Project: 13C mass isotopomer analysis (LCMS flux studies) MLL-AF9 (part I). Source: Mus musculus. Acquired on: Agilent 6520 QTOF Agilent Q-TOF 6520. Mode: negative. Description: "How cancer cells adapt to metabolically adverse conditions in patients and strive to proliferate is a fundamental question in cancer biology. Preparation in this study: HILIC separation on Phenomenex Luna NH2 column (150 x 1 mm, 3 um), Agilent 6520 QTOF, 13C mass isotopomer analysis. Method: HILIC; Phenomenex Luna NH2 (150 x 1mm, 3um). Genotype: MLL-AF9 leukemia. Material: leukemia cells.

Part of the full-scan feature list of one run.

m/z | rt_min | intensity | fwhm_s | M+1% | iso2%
390.129 | 19.19 | 1.5e3 | 79 | - | -
332.696 | 19.19 | 1.3e3 | 69 | - | -
389.122 | 19.21 | 1.6e3 | 26 | - | -
277.931 | 19.21 | 1.2e3 | 64 | - | -
108.901 | 19.28 | 2.0e3 | 60 | - | -
329.922 | 19.29 | 2.2e3 | 33 | - | -
423.094 | 19.29 | 1.4e3 | 87 | - | -
261.055 | 19.33 | 1.4e3 | 41 | - | -
115.074 | 19.33 | 1.4e3 | 11 | - | -
488.270 | 19.34 | 1.5e3 | 85 | - | -
441.128 | 19.34 | 1.3e3 | 19 | - | -
110.898 | 19.36 | 3.0e3 | 140 | - | -
499.277 | 19.39 | 1.4e3 | 14 | - | -
379.908 | 19.41 | 1.5e3 | 37 | - | -
173.958 | 19.41 | 1.5e3 | 14 | - | -
235.179 | 19.41 | 1.5e3 | 76 | - | -
248.042 | 19.43 | 1.3e3 | 26 | - | -
358.156 | 19.43 | 1.3e3 | 25 | - | -
417.187 | 19.43 | 1.2e3 | 36 | - | -
234.922 | 19.46 | 1.2e3 | 34 | - | -
382.548 | 19.48 | 1.9e3 | 13 | 35 | -
866.124 | 19.48 | 1.5e3 | 11 | 40 | -
276.048 | 19.51 | 1.3e3 | 47 | - | -
501.264 | 19.54 | 2.0e3 | 120 | - | -
389.121 | 19.54 | 1.5e3 | 32 | - | -
690.164 | 19.56 | 1.4e3 | 21 | - | -
331.102 | 19.58 | 2.8e3 | 40 | - | -
489.274 | 19.59 | 2.7e3 | 108 | - | -
442.014 | 19.59 | 1.2e3 | 13 | - | -
271.157 | 19.61 | 1.9e3 | 74 | - | -
195.031 | 19.61 | 1.4e3 | 42 | - | -
559.937 | 19.63 | 2.6e3 | 11 | - | -
445.228 | 19.63 | 1.5e3 | 42 | - | -
329.921 | 19.64 | 2.9e3 | 21 | - | -
329.092 | 19.64 | 1.9e3 | 71 | - | -
174.950 | 19.66 | 1.9e3 | 9 | - | -
535.083 | 19.66 | 1.4e3 | 10 | 44 | -
288.067 | 19.68 | 1.3e3 | 64 | - | -
379.911 | 19.68 | 1.3e3 | 13 | - | -
210.933 | 19.71 | 2.2e3 | 8 | - | -
